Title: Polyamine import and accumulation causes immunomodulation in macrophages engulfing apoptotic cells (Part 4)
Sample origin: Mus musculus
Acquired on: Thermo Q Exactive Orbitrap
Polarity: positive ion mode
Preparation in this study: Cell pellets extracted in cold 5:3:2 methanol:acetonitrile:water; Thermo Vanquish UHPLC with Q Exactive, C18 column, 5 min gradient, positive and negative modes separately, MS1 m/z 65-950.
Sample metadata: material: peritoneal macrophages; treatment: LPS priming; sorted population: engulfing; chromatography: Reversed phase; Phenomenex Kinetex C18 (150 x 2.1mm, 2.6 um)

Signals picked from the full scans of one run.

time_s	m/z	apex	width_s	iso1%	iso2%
41	358.773	2.4e5	4	-	-
41	690.551	2.3e5	3	-	-
41	570.639	2.2e5	3	-	-
41	482.742	2.1e5	3	-	-
41	578.675	2.1e5	3	-	-
41	448.714	2.1e5	4	-	-
41	480.745	2.0e5	3	-	-
41	576.630	2.0e5	4	-	-
41	422.786	1.7e5	3	-	-
41	636.633	1.7e5	2	-	-
41	160.920	1.6e5	4	-	-
41	336.791	1.6e5	4	-	-
41	122.060	1.6e5	74	-	-
41	300.815	1.5e5	3	-	-
41	123.092	1.5e5	3	-	-
41	608.612	1.5e5	3	-	-
41	532.696	1.2e5	2	-	-
42	217.104	1.4e6	3	-	-
42	378.823	7.7e5	4	-	-
42	516.675	6.9e5	4	-	-
42	284.841	5.9e5	5	-	-
42	262.859	5.4e5	4	-	-
42	116.995	5.3e5	7	-	-
42	80.951	4.0e5	3	-	-
42	358.820	4.0e5	4	-	-
42	494.740	3.9e5	4	-	-
42	412.737	3.5e5	4	-	-
42	216.880	3.1e5	5	-	-
42	520.716	2.7e5	4	-	-
42	498.734	2.6e5	4	-	-
42	532.649	2.5e5	4	-	-
42	494.693	2.4e5	3	-	-
42	416.779	2.1e5	4	-	-
42	364.828	1.9e5	4	-	-
42	80.050	1.9e5	6	-	-
42	418.776	1.8e5	3	-	-
42	634.589	1.7e5	3	-	-
42	688.553	1.7e5	3	-	-
42	512.711	1.7e5	2	-	-
42	534.693	1.7e5	3	-	-
42	394.797	1.6e5	3	-	-
42	777.485	1.5e5	3	-	-
42	610.609	1.4e5	3	-	-
42	598.659	1.4e5	2	-	-
42	380.820	5.1e5	4	-	-
42	496.737	4.6e5	4	-	-
42	578.722	2.1e5	3	-	-
42	187.126	1.4e5	9	-	-
42	558.738	1.4e5	3	-	-
42	276.836	6.3e5	5	-	-
42	402.802	6.1e5	4	-	-
42	550.653	2.5e5	3	-	-
42	205.956	1.8e5	2	-	-
42	490.698	1.4e5	2	-	-
42	218.877	1.1e5	2	-	-
43	86.061	9.0e5	36	-	-
43	400.805	8.5e5	4	-	-
43	438.778	6.4e5	4	-	-
43	336.838	4.7e5	4	-	-
43	462.805	2.6e5	4	-	-
43	390.755	2.4e5	4	-	-
43	306.870	2.0e5	4	-	-
43	580.719	1.6e5	3	-	-
43	452.755	1.4e5	2	-	-
43	110.060	1.1e5	75	-	-
43	290.802	9.5e4	2	-	-
43	183.974	1.3e6	4	-	-
43	171.149	1.1e6	77	10	-
43	322.862	1.0e6	4	-	-
43	278.880	9.6e5	5	-	-
43	404.847	7.5e5	4	-	-
43	142.943	3.9e5	3	-	-
43	164.924	3.5e5	3	-	-
43	440.823	3.4e5	4	-	-
43	128.143	2.7e5	2	-	-
43	498.782	2.7e5	3	-	-
43	244.896	2.5e5	5	-	-
43	520.763	2.3e5	3	-	-
43	199.180	1.9e5	77	-	-
43	500.779	1.9e5	3	-	-
43	558.886	1.8e5	3	-	-
43	324.734	1.6e5	3	-	-
43	560.782	1.5e5	2	-	-
43	192.024	1.1e5	2	-	-
43	263.915	1.1e5	2	-	-
43	522.761	1.1e5	2	-	-
43	264.779	1.0e5	2	-	-
43	442.969	3.3e5	4	-	-
43	84.058	2.8e5	8	-	-
43	210.127	1.9e5	65	-	-
43	500.927	1.8e5	5	-	-
43	244.092	1.6e5	3	-	-
43	442.820	1.1e5	1	-	-
44	622.782	1.5e5	1	-	-
44	146.092	8.3e4	2	-	-
44	284.163	4.1e5	3	-	-
44	502.823	3.7e5	3	-	-
44	398.839	2.5e5	4	-	-
44	268.820	2.1e5	4	-	-
44	600.800	1.7e5	2	-	-
44	270.817	1.3e5	3	-	-
44	136.062	1.2e5	3	-	-
44	360.883	7.7e5	3	-	-
44	480.841	4.0e5	2	-	-
44	458.859	3.1e5	2	-	-
44	420.987	3.1e5	2	-	-
44	330.072	2.8e5	1	-	-
44	256.898	1.9e5	2	-	-
44	540.946	1.6e5	2	-	-
44	126.022	1.4e5	5	-	-
44	392.820	1.4e5	5	-	-
44	167.042	1.3e5	9	-	-
44	330.820	1.2e5	6	-	-
44	189.123	1.2e5	4	-	-
44	352.802	9.3e4	2	-	-
45	338.901	5.7e5	2	-	-
45	83.059	2.3e5	5	-	-
45	163.053	2.3e5	2	-	-
45	89.080	6.7e4	8	-	-
45	121.040	9.2e5	2	-	-
45	261.036	6.1e5	3	-	-
45	182.103	3.0e5	2	-	-
45	182.081	2.0e5	3	-	-
45	79.022	1.8e5	7	-	-
45	250.139	1.4e5	2	-	-
45	134.045	1.4e5	4	-	-
45	205.082	1.4e5	2	-	-
45	411.865	1.3e5	5	-	-
45	348.069	1.3e5	6	-	-
45	119.090	1.2e5	9	-	-
45	133.061	1.1e5	2	-	-
45	326.161	1.0e5	2	-	-
45	279.047	1.0e5	2	-	-
45	142.026	9.0e4	3	-	-
45	80.974	8.2e4	2	-	-
45	102.128	7.9e4	21	-	-
45	113.035	7.4e4	14	-	-
45	162.076	6.7e4	4	-	-
45	354.914	6.1e4	3	-	-
45	152.071	5.5e4	4	-	-
45	136.087	5.0e4	3	-	-
45	198.097	7.0e5	3	-	-
45	146.027	7.0e5	3	-	-
45	315.079	5.5e5	2	-	-
45	196.961	3.3e5	4	-	-
45	180.086	1.8e5	2	-	-
45	370.838	1.6e5	5	-	-
45	226.128	1.5e5	3	-	-
45	147.031	1.5e5	7	-	-
45	316.994	1.5e5	2	-	-
45	414.176	1.4e5	2	-	-
45	127.039	1.3e5	8	-	-
45	170.961	1.0e5	16	-	-
45	301.029	1.0e5	2	-	-
45	199.169	9.5e4	60	-	-
45	117.074	9.2e4	8	-	-
45	153.040	8.4e4	2	-	-
45	414.970	8.3e4	2	-	-
45	155.070	7.9e4	61	-	-
45	150.038	7.8e4	2	-	-
45	122.027	7.5e4	2	-	-
45	265.022	7.4e4	2	-	-
45	144.138	5.4e4	9	-	-
45	160.116	5.2e4	2	-	-
46	293.097	1.0e6	1	-	-
46	218.942	1.1e5	4	-	-
46	250.879	4.5e4	3	-	-
46	146.980	2.0e5	4	-	-
46	128.071	5.1e5	66	-	-
46	122.071	1.9e5	73	-	-
46	179.063	7.1e4	60	-	-
46	115.039	6.0e4	17	-	-
46	101.080	5.7e4	4	-	-
47	103.051	1.4e6	78	-	-
47	132.066	5.8e5	63	-	-
47	144.982	5.1e5	5	-	-
47	98.072	3.4e5	72	-	-
47	118.050	2.9e5	78	-	-
47	112.076	2.4e5	71	-	-
47	83.064	1.5e5	4	-	-
47	96.045	1.1e5	16	-	-
47	138.066	1.0e5	61	-	-
47	126.091	8.5e4	20	-	-
47	175.090	7.3e4	5	-	-
47	226.959	5.6e4	4	-	-
47	178.086	5.5e4	4	-	-
47	102.055	8.5e5	66	-	-
47	156.984	7.4e5	15	-	-
47	270.933	6.6e5	6	-	-
47	130.086	6.4e5	77	-	-
47	70.066	5.9e5	66	-	-
47	114.055	5.8e5	65	-	-
47	213.983	4.1e5	12	-	-
47	332.932	3.4e5	6	-	-
47	313.888	3.2e5	6	-	-
47	235.916	2.5e5	8	-	-
47	169.006	2.5e5	6	-	-
47	297.916	2.3e5	6	-	-
47	100.051	1.8e5	76	-	-
47	272.929	1.8e5	6	-	-
47	170.957	1.7e5	14	-	-
47	348.856	1.6e5	5	-	-
47	215.979	1.2e5	8	-	-
47	245.944	1.2e5	7	-	-
47	389.883	1.2e5	5	-	-
47	253.885	1.1e5	8	-	-
47	200.007	1.1e5	6	-	-
47	214.942	1.1e5	8	-	-
47	354.866	1.0e5	5	-	-
47	272.861	9.8e4	7	-	-
47	260.010	9.1e4	6	-	-
47	99.014	8.8e4	1	-	-
47	247.979	8.7e4	5	-	-
47	175.913	8.7e4	15	-	-
47	236.994	8.0e4	11	-	-
47	237.913	7.7e4	8	-	-
47	452.842	6.1e4	2	-	-
47	211.169	5.9e4	56	-	-
47	195.138	5.9e4	12	-	-
47	181.999	5.5e4	4	-	-
47	490.796	5.4e4	2	-	-
47	189.010	5.3e4	3	-	-
47	104.046	5.1e4	8	-	-
47	133.105	5.0e4	3	-	-
47	715.063	5.0e4	3	-	-
47	234.956	8.3e5	9	10	-
47	291.906	5.9e5	7	-	-
47	111.092	4.5e5	8	-	-
47	251.888	4.4e5	7	-	-
47	160.097	3.9e5	66	-	-
47	104.071	3.6e5	22	-	-
47	198.010	3.6e5	6	-	-
47	98.061	2.2e5	68	-	-
47	184.933	2.2e5	10	-	-
47	116.011	2.2e5	10	-	-
47	316.960	2.0e5	5	-	-
47	210.009	1.6e5	10	-	-
47	203.974	1.6e5	11	-	-
47	173.916	1.4e5	13	-	-
47	198.906	1.3e5	8	-	-
47	264.989	1.1e5	14	-	-
47	373.910	1.0e5	4	-	-
47	209.983	8.9e4	6	-	-
47	192.032	8.3e4	7	-	-
47	430.861	7.9e4	3	-	-
47	256.889	7.0e4	5	-	-
47	225.955	6.4e4	5	-	-
47	147.113	5.9e4	8	-	-
48	275.934	4.0e5	7	-	-
48	146.081	2.4e5	77	-	-
48	174.994	1.9e5	18	-	-
48	211.984	7.1e4	16	-	-
48	332.884	6.7e4	5	-	-
48	293.906	6.1e4	5	-	-
48	117.102	3.5e5	6	-	-
48	224.948	1.4e5	12	-	-
48	364.064	7.9e4	5	-	-
48	214.987	5.3e4	5	-	-
48	224.963	4.7e4	5	-	-
48	143.081	5.3e5	66	-	-
48	131.118	5.0e5	54	-	-
48	231.903	3.4e5	9	-	-
48	193.930	3.0e5	11	-	-
48	142.086	1.7e5	72	-	-
48	158.012	1.7e5	10	-	-
48	99.014	1.3e5	2	-	-
48	205.003	7.6e4	7	-	-
48	138.055	7.6e4	60	-	-
48	227.911	6.8e4	10	-	-
48	113.096	5.6e4	56	-	-
48	156.065	5.2e4	4	-	-
49	75.056	1.2e6	64	-	-
49	105.520	2.4e5	7	-	-
49	106.087	1.4e5	4	-	-
49	119.082	1.3e5	7	-	-
49	99.092	9.8e4	7	-	-
49	163.956	8.5e4	9	-	-
49	180.958	5.9e4	7	-	-
49	187.132	5.1e4	7	-	-
49	140.032	4.9e4	2	-	-
49	103.059	4.9e4	3	-	-
49	229.906	1.1e6	9	-	-
49	145.990	3.0e5	7	-	-
49	115.087	2.9e5	60	-	-
49	97.534	2.6e5	8	-	-
49	349.053	1.3e5	5	-	-
49	213.184	7.0e4	58	-	-
49	146.165	5.4e4	8	-	-
49	173.956	4.3e4	3	-	-
49	174.953	5.9e5	19	-	-
49	214.003	4.5e5	13	-	-
49	127.979	4.0e5	6	-	-
49	168.960	2.8e5	13	-	-
49	236.956	2.6e5	11	-	-
49	158.981	2.3e5	16	-	-
49	182.029	1.7e5	8	-	-
49	374.041	1.7e5	3	-	-
49	168.982	1.6e5	9	-	-
49	173.985	1.4e5	6	-	-
49	196.909	1.3e5	9	-	-
49	85.051	7.6e4	13	-	-
49	130.509	7.5e4	24	-	-
49	275.959	7.0e4	15	-	-
49	713.066	6.7e4	4	-	-
49	338.064	6.7e4	2	-	-
49	376.038	6.5e4	1	-	-
49	130.018	6.4e4	6	-	-
49	293.944	5.8e4	5	-	-
49	186.971	5.8e4	11	-	-
49	228.898	5.5e4	9	-	-
49	169.035	5.5e4	2	-	-
49	239.935	5.4e4	4	-	-
49	136.035	5.0e4	4	-	-
49	205.971	4.3e4	5	-	-
50	177.957	2.9e5	14	-	-
50	204.123	2.4e5	3	-	-
50	140.996	1.6e5	13	-	-
50	176.991	6.9e4	21	-	-
50	175.942	6.3e4	14	-	-
50	71.061	5.3e4	3	-	-
50	308.090	1.3e6	2	9	-
50	195.968	5.0e5	14	-	-
50	223.963	2.1e5	14	-	-
50	115.958	1.8e5	15	-	-
50	211.940	1.8e5	11	-	-
50	99.014	1.8e5	2	-	-
50	106.539	1.6e5	7	-	-
50	186.930	1.5e5	10	-	-
50	238.952	1.0e5	10	-	-
50	132.984	7.8e4	13	-	-
50	186.008	7.4e4	11	-	-
50	307.082	7.4e4	2	-	-
50	142.991	6.2e4	10	-	-
50	159.102	6.2e4	57	-	-
50	131.070	5.2e4	3	-	-
50	135.053	4.7e4	4	-	-
50	144.065	4.5e5	67	-	-
50	86.026	9.7e4	3	-	-
50	210.060	8.2e4	4	-	-
50	175.108	7.7e4	14	-	-
50	106.521	7.2e4	7	-	-
50	173.960	6.9e4	16	-	-
50	186.112	4.6e4	10	-	-
50	138.495	4.6e4	3	-	-
51	215.016	1.2e5	4	-	-
51	166.053	7.0e5	2	-	-
51	186.993	9.6e4	10	-	-
51	117.955	6.0e4	14	-	-
51	124.097	5.1e4	2	-	-
51	139.050	6.0e5	3	-	-
51	121.040	3.9e5	3	-	-
51	131.930	2.2e5	16	-	-
51	153.041	1.9e5	2	-	-
51	252.943	1.2e5	15	-	-
51	86.026	1.1e5	4	-	-
51	95.032	1.0e5	6	-	-
52	178.086	4.3e4	2	-	-
52	159.113	8.0e5	51	-	-
52	182.081	6.9e5	6	-	-
52	110.522	3.4e5	10	-	-
52	159.084	3.1e5	60	-	-
52	149.940	3.1e5	13	-	-
52	190.987	1.9e5	11	-	-
52	268.103	1.6e5	4	-	-
52	155.081	1.0e5	60	-	-
52	151.937	8.8e4	13	-	-
52	135.965	7.6e4	12	-	-
52	143.154	7.1e4	57	-	-
52	114.972	6.1e4	18	-	-
52	140.988	5.8e4	5	-	-
52	162.992	5.7e4	4	-	-
52	187.107	5.4e4	3	-	-
53	87.092	2.2e5	53	-	-
53	87.056	1.5e5	60	-	-
53	145.061	1.3e5	59	-	-
53	170.981	1.1e5	11	-	-
53	165.054	1.0e5	7	-	-
53	176.952	1.0e5	19	-	-
53	344.058	8.9e4	5	-	-
53	136.087	5.3e4	14	-	-
53	154.097	5.1e4	5	-	-
53	145.086	4.8e4	11	-	-
53	155.974	4.8e4	3	-	-
53	114.965	4.4e4	4	-	-
53	131.090	4.2e4	5	-	-
53	68.994	4.0e4	2	-	-
53	137.071	5.0e4	17	-	-
54	128.951	5.5e5	16	-	-
54	322.076	4.3e5	5	16	-
54	151.978	7.2e4	15	-	-
54	228.978	7.1e4	13	-	-
54	133.927	6.5e4	12	-	-
54	183.084	5.7e4	5	-	-
54	209.153	4.6e4	11	-	-
54	158.081	1.3e6	63	-	-
54	169.977	5.3e5	20	-	-
54	99.014	2.3e5	6	-	-
54	133.968	2.1e5	14	-	-
54	97.515	2.0e5	52	-	-
54	123.044	1.9e5	64	-	-
